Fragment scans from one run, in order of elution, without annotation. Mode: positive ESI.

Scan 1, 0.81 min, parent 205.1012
188.070	10000
146.060	4082
115.054	2959
118.064	2291
143.073	1622
142.066	1575
189.076	1337
186.955	1169
144.082	907
103.055	764
105.033	645
99.081	573
116.057	573
140.050	573
159.091	573
130.068	549
147.061	549
132.079	525
145.937	525
148.097	501
96.961	477
145.084	477
160.073	453
117.057	430

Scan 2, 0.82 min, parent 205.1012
188.069	10000
146.059	4736
117.057	2251
115.054	2076
118.067	1404
132.080	1082
189.072	1024
190.076	994
179.002	965
116.057	818
145.102	818
160.097	789
91.053	760
109.065	731
138.032	731
142.061	702
145.081	702
160.070	702
147.063	673
169.078	673
193.969	673
143.076	643
181.946	643
141.927	614
115.946	585
128.048	585
143.112	585
144.077	585
158.913	585
159.089	555
167.102	555
170.064	555
203.059	555
205.099	555
203.140	439

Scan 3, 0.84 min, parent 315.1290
149.060	10000
105.034	2336
150.065	1664
140.020	598
251.145	561
192.082	486
289.073	467
148.059	430
183.113	430
198.075	430
163.074	411
177.089	411
179.969	411
277.116	411
295.188	411
229.120	392
241.132	392
165.055	374
313.067	374
181.057	355
241.086	355
249.001	355
299.262	355
313.201	355
106.039	280

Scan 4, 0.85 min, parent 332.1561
149.060	10000
105.034	2974
150.065	1182
285.199	633
137.057	485
179.967	485
281.096	485
119.036	443
228.041	443
106.035	422
224.110	422
229.111	422
253.116	422
261.054	422
317.200	422
326.108	422

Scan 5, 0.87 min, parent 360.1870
163.075	10000
105.035	4741
164.078	1260
301.102	457
226.064	425
97.100	394
165.078	362
242.152	362
285.255	362
166.084	346
297.171	346
159.039	331
163.137	331
106.038	315
196.857	315
342.176	315
357.126	315
251.076	299
300.206	299
299.195	268

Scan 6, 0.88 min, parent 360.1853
163.076	10000
105.033	2476
164.080	1245
146.084	369
297.099	356
299.139	342
117.068	328
191.069	328
251.016	328
283.260	328
317.211	328
332.894	328
272.082	315
129.101	287
158.072	287
216.145	287
239.237	287
106.037	274
165.081	274
110.072	260
128.988	260
312.192	260

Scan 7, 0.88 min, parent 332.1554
149.060	10000
105.033	3511
150.062	1755
293.229	664
316.146	643
112.923	600
106.054	557
190.084	557
137.057	514
215.044	493
295.128	493
266.012	471
169.064	450
128.079	407
278.176	407

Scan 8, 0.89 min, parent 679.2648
365.134	10000
337.105	2661
366.138	2155
367.138	1818
216.139	1111
338.100	875
331.234	808
471.008	808
320.154	707
320.278	707
553.724	707
309.223	640
550.263	640
635.339	573
422.000	539
293.101	438
339.099	438

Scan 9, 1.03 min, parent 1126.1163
205.097	10000
922.006	4353
188.069	2903
206.099	2783
146.062	1451
923.019	1412
852.592	1255
565.970	1216
144.080	1059
189.070	980
899.839	980
656.357	941
807.641	941
198.078	902
207.098	902
321.924	902
606.829	902
654.901	902
783.642	902
118.068	863
207.066	863
319.929	823
879.208	823
907.454	823
147.061	784
724.803	784
1027.295	784
145.083	745
367.923	745
654.417	745
789.969	745
871.965	745
894.515	745
944.028	745
209.079	706
943.973	588

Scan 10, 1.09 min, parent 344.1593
163.075	10000
105.033	3130
164.077	1342
106.038	1074
149.060	644
183.106	447
173.878	429
153.989	411
199.075	411
341.272	411
342.287	411
309.205	394
244.015	376
157.086	358
187.012	358
342.169	358
184.957	340
223.140	340
247.136	322

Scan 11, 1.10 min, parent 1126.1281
205.095	10000
188.069	6089
922.004	4021
189.075	1255
923.013	1181
243.097	1070
190.078	1033
146.056	996
769.132	886
206.104	849
364.039	849
118.069	812
267.112	812
741.011	812
788.174	812
501.143	775
828.004	775
844.119	775
933.667	775
132.082	738
338.087	738
482.915	738
493.967	738
582.437	738
823.433	738
924.063	738
925.017	738
974.396	738
430.834	701
573.798	701
1028.092	701
677.972	554
924.019	554

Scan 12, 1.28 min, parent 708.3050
365.134	10000
366.139	2168
367.145	1648
528.887	809
432.998	781
457.333	781
418.032	751
243.101	693
303.047	693
575.990	693
295.092	636
337.113	636
251.107	607
384.096	607
547.090	607
219.030	578
380.062	578
691.281	578
441.915	549
502.095	549
507.058	549
629.969	549
667.175	549

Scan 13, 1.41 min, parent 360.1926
163.076	10000
105.034	2881
164.076	1840
141.052	746
270.100	720
166.081	667
341.202	667
123.024	587
165.082	587
105.065	560
358.209	560
360.191	560
182.050	533
319.183	533
140.043	507

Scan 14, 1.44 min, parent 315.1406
149.059	10000
105.033	2771
106.039	1196
299.190	761
150.064	734
217.069	734
279.228	707
252.076	652
151.069	598
171.082	598
275.889	598
120.080	571
165.971	571
221.225	571
272.147	571
117.001	544
285.288	544
313.186	516
313.216	489

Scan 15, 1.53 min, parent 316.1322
149.059	10000
105.033	2581
171.099	1847
150.060	1202
113.058	792
202.094	762
106.035	674
168.088	674
207.203	587
215.055	557
278.086	557

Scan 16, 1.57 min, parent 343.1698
163.075	10000
105.033	2866
164.078	1989
183.141	507
104.961	487
317.161	487
227.060	468
230.099	468
106.040	448
276.130	448
301.064	448
110.068	429
143.067	429
167.105	429
222.078	429
281.182	429
91.057	409
165.093	409
269.248	409
165.075	370
181.051	370
315.185	370
341.262	273

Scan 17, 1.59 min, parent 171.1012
171.098	10000
169.051	1274
126.030	1250
132.003	1034
122.038	721
147.030	625
150.013	625
153.090	625
112.959	577
111.044	553
137.066	553
123.048	529
135.039	529
169.088	529
112.042	481
119.045	481
135.115	481
155.101	481
109.065	457
141.071	457

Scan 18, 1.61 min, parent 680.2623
365.135	10000
337.105	5679
366.142	2925
338.109	890
366.060	614
578.561	530
110.074	508
171.035	487
365.212	487
425.284	487
113.069	466
247.081	466
337.166	424
497.140	424
244.090	403
268.978	403
321.207	403
332.208	403
339.106	403
358.216	403
372.084	403
386.169	403
399.119	403
433.048	403
434.668	403
441.213	403
595.436	403
602.058	403
367.138	297

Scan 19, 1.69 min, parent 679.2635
365.135	10000
337.104	6851
366.137	2520
338.104	1680
500.555	814
628.622	709
171.001	682
422.659	682
149.057	630
300.995	630
341.235	630
367.141	604
321.211	551
423.232	551
139.033	499
619.226	499

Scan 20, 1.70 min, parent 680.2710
365.135	10000
337.104	7139
366.141	1953
676.627	842
677.287	842
105.043	808
137.029	775
223.054	775
247.237	775
296.126	775
197.105	741
427.275	741
563.909	741
367.136	707
131.046	673
572.988	673
590.623	673
368.957	640
512.198	640
338.118	606
366.203	606
339.112	471

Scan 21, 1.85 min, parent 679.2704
365.135	10000
337.105	5244
366.140	2542
338.107	1212
367.143	1002
617.040	652
449.543	606
243.090	583
378.126	583
149.052	559
415.698	559
458.278	536
339.113	513
373.128	513
554.271	513
557.074	513
676.311	513
333.050	490
357.178	490
554.594	490
676.245	490
105.041	466
146.055	466
290.718	466
244.121	443
538.215	443
635.320	443
425.251	303

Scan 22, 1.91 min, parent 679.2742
365.135	10000
337.103	6421
366.137	2330
338.109	2140
367.136	805
283.096	699
483.233	593
677.388	551
339.115	530
631.612	530
313.081	508
139.042	487
215.058	487
235.048	487
250.094	487
274.026	487
364.194	487
517.684	487
672.754	487
278.133	466
388.156	466
617.781	466
340.105	445
423.260	445
516.585	445
550.542	445
618.434	445
239.120	424
242.096	424
334.008	424
364.388	424
392.048	424
267.115	403
274.122	403
333.202	403
365.227	403

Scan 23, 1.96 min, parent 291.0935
139.039	10000
161.056	2676
165.055	2517
123.043	2261
207.067	1560
273.081	1242
233.066	1146
205.083	955
208.102	892
227.201	860
213.045	828
249.084	796
121.051	764
159.043	764
181.040	764
101.004	732
141.111	732
163.076	732
189.060	732
209.067	732
147.044	701
165.029	701
169.048	701
207.034	701
176.053	669
229.075	669
233.113	669
267.057	669
115.057	637
165.088	637
183.100	637
211.143	637
230.090	637
235.017	637
274.066	637
153.055	605

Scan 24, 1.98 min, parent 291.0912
139.037	10000
123.043	4961
233.073	2891
165.054	2344
207.063	2266
163.043	1836
105.032	1602
169.051	1445
231.093	1289
250.071	1172
161.051	1133
119.047	1055
223.055	1016
211.030	977
133.061	938
135.034	938
171.068	938
265.124	938
95.051	898
166.096	898
180.067	898
179.071	859
179.103	859
243.053	859
249.089	859
257.127	859
273.114	859
275.137	859
97.065	820
147.112	820
166.055	820
249.129	820
116.053	781
127.039	781
152.073	781
155.074	781

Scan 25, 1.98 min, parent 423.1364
291.085	10000
139.039	4409
123.045	3706
292.090	1661
147.044	1373
177.055	1373
333.104	1118
293.094	1086
401.080	831
125.055	799
289.082	799
116.083	767
140.044	767
313.210	767
169.052	735
213.103	735
257.005	735
269.167	735
273.072	735
110.070	703
165.052	703
176.994	703
221.077	703
227.117	703
357.107	703
111.045	671
219.019	671
242.013	671
135.048	639
149.971	639
159.074	639
160.990	607
225.109	607
281.025	607
399.103	607
161.061	575

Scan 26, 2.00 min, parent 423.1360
291.086	10000
139.038	5488
123.043	2046
147.043	1493
151.039	1493
292.091	1428
169.047	1039
385.954	876
189.056	812
119.051	779
237.040	779
230.069	746
287.091	746
115.050	714
295.200	714
297.144	714
313.204	714
166.063	682
243.078	682
307.041	682
124.045	649
156.073	649
211.934	649
225.072	649
308.171	649
420.100	649
133.064	617
140.042	617
151.001	617
167.043	617
171.136	617
321.108	617
162.066	454

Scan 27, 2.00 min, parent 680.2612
365.135	10000
337.104	7246
366.136	3945
603.523	1132
520.647	856
268.163	826
346.001	795
339.189	765
485.137	765
528.087	765
205.076	734
406.097	734
489.900	734
670.492	734
284.127	703
335.150	703
641.143	703
367.130	673
678.646	673
165.055	642
281.126	642
139.035	612
186.078	612
234.089	612
303.086	612
303.117	612
337.057	612
441.288	612
617.278	612
276.054	581
402.032	581
407.196	581
338.121	551

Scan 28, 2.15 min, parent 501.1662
501.159	10000
188.047	1100
495.271	1065
233.119	997
494.240	997
301.178	894
335.114	894
428.200	894
280.000	825
313.148	825
417.691	825
453.713	825
142.088	790
267.080	790
319.069	790
363.224	790
336.079	756
462.108	756
496.262	756
465.045	721
132.079	687
274.178	687
280.139	687
368.167	687
98.974	653
227.108	653
229.147	653
262.063	653
285.110	653
340.167	653
361.426	653
363.102	653
407.176	653
421.123	653
453.184	653
283.152	550

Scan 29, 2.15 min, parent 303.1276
137.060	10000
273.115	1370
122.036	1034
168.055	1010
132.079	865
237.144	769
303.130	769
151.079	673
149.059	649
120.077	625
142.072	625
117.055	601
281.002	601
153.085	577
284.124	577
138.064	553
167.141	553
175.110	553
206.094	553
209.062	553
238.991	553
242.136	553
279.026	553
241.084	529
245.119	529
253.128	529
270.174	529
283.270	529
95.046	505
181.059	505
206.131	505
217.131	505
223.086	505
226.060	505
285.110	505
129.098	481

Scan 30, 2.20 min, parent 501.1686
181.051	10000
185.080	9748
294.076	7750
355.185	7250
456.730	7250
233.086	7002
279.056	7002
421.185	7002
336.116	6751
498.582	6503
223.057	6251
234.058	6251
341.110	6251
399.127	6251
107.049	5751
307.079	5500
331.118	5500
378.084	5500
487.746	5500
104.048	5252
219.051	5252
347.156	5252
366.106	5252
384.732	5252
410.122	5252
171.149	5000
187.091	5000
242.078	5000
259.050	5000
301.078	5000
360.187	5000
368.663	5000
485.242	5000
147.037	4752
166.094	4752
295.049	4752

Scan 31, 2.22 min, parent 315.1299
149.060	10000
105.033	2137
106.035	1140
235.091	950
263.095	950
194.062	855
281.100	855
150.066	831
209.082	831
299.211	760
197.081	713
221.083	689
107.057	641
172.037	641
140.045	618
187.039	618
124.085	594
218.160	594
250.106	594
91.053	546
167.072	546
287.135	546
297.192	546
109.067	522
120.058	522
123.055	522
129.103	522
157.133	522
165.093	522
185.062	522
275.044	522
295.012	522
154.063	499
174.012	499
201.143	499
227.090	499

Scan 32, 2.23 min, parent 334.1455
149.061	10000
188.072	8237
105.034	5737
137.060	4314
167.069	3186
150.063	2059
173.130	2009
315.121	2009
304.118	1863
118.063	1765
303.136	1617
225.112	1471
94.044	1422
134.045	1323
200.078	1323
275.193	1323
144.086	1274
316.163	1274
327.661	1226
159.093	1177
170.056	1177
132.083	1127
141.097	1127
143.071	1127
172.862	1127
206.065	1127
206.099	1127
109.029	1078
122.038	1078
156.076	1078
205.099	1078
311.100	1078
117.027	1030
117.070	1030
133.105	1030
161.061	1030

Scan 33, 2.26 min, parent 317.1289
149.060	10000
209.082	5308
263.092	4211
197.081	3479
150.063	3271
281.101	2219
227.091	1945
185.083	1808
210.085	1716
105.035	1556
251.091	1442
194.056	1396
167.070	1099
265.095	1030
153.055	1007
184.071	1007
178.063	938
191.066	892
97.026	870
219.136	847
182.054	824
235.099	824
299.108	824
283.153	801
222.081	732
106.040	687
123.041	663
228.094	641
221.048	618
311.156	618
315.195	618
135.117	595
158.982	595
247.037	595
257.162	595
151.067	572

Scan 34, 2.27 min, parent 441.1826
439.192	10000
136.037	6328
257.063	5716
438.673	5716
156.054	5512
243.035	5512
251.125	5512
423.215	5308
277.119	4900
267.058	4696
298.118	4696
354.901	4696
393.139	4696
98.974	4488
204.069	4488
226.081	4488
239.009	4488
303.078	4488
206.097	4284
263.098	4284
399.274	4284
400.160	4284
115.089	4080
152.043	4080
181.054	4080
237.034	4080
320.676	4080
438.148	4080
438.207	4080
438.248	4080
151.054	3878
170.056	3878
185.124	3878
225.090	3878
247.134	3878
257.136	3878

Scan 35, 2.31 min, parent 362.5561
163.075	10000
343.149	3936
164.078	2732
106.039	2240
185.161	1968
171.114	1639
90.873	1476
351.832	1476
145.064	1421
146.098	1421
118.081	1366
158.100	1366
140.104	1311
213.164	1311
323.167	1311
344.158	1311
356.153	1311
105.033	1257
195.095	1257
285.167	1257
129.098	1202
165.088	1202
175.021	1202
245.057	1202
147.116	1147
227.192	1147
233.092	1147
274.105	1147
359.214	1147
111.057	1093
123.041	1093
143.119	1093
156.098	1093
186.110	1093
243.106	1093
317.225	1093

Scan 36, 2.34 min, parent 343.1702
163.075	10000
105.034	3076
164.077	1221
107.049	822
149.061	657
227.183	657
197.125	610
228.110	610
149.097	587
175.121	587
252.113	563
89.038	540
181.064	540
213.150	540
217.060	540
265.108	540
301.088	540
263.172	516
112.082	493
173.032	493
182.048	493
239.061	493
251.029	493
299.197	493
325.200	493
140.083	469
179.002	469
269.105	469
280.193	469
299.173	469
313.197	469
321.065	469
341.192	469
111.080	446
170.063	446
226.138	446

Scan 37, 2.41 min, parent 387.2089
207.139	10000
371.228	6099
133.085	4182
178.115	2233
113.060	2201
177.113	2107
95.085	1855
123.080	1698
208.144	1698
237.135	1383
372.231	1289
179.144	1163
189.128	1038
355.148	1038
221.134	975
225.154	975
385.208	975
254.062	881
153.094	849
130.067	818
181.927	818
301.140	786
372.859	786
331.188	755
93.067	723
184.052	723
196.129	723
215.032	723
231.062	723
338.131	723
343.671	723
353.262	723
119.086	692
134.093	692
163.112	692
208.045	692

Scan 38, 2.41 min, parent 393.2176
112.082	10000
192.104	9618
310.167	9618
366.178	9618
110.975	9235
193.067	9235
210.109	9235
247.106	9235
304.087	9235
343.166	9235
352.194	9235
109.010	8846
113.086	8846
378.145	8846
134.091	8464
151.045	8464
331.024	8464
331.183	8464
348.138	8464
360.085	8464
188.069	8082
237.064	8082
254.116	8082
123.044	7693
205.116	7693
307.128	7693
355.062	7693
104.061	7310
128.007	7310
132.104	7310
149.023	7310
211.131	7310
261.127	7310
311.161	7310
355.725	7310
358.137	7310

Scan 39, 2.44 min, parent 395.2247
393.210	10000
209.079	795
254.160	636
352.184	477
392.390	410
185.103	397
249.111	397
259.162	384
298.090	371
305.138	371
319.677	371
373.182	371
271.101	358
284.070	358
151.040	331
343.199	331
355.153	331
359.120	331
380.896	331
145.078	318
177.129	318
239.080	318
321.082	318
353.142	318
378.331	318
125.070	305
188.967	305
339.694	305
350.040	305
393.679	305
116.965	291
199.058	291
233.016	291
266.151	291
320.111	291
342.676	291

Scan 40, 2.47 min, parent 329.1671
107.048	10000
233.117	4963
149.058	4324
149.096	3459
215.107	2708
203.071	2218
173.062	2142
233.082	2106
115.052	1842
131.049	1804
185.101	1730
121.063	1654
105.031	1542
327.086	1542
108.052	1390
327.143	1053
203.117	1015
320.096	1015
132.053	940
158.077	940
199.145	940
115.093	902
145.100	902
146.052	902
169.064	902
201.055	902
231.065	902
137.061	865
173.095	865
203.150	865
213.156	865
239.111	865
275.071	865
326.147	865
201.116	827
255.068	827

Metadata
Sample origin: Homo sapiens
Mass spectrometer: maXis
Material: skin swab
Dataset: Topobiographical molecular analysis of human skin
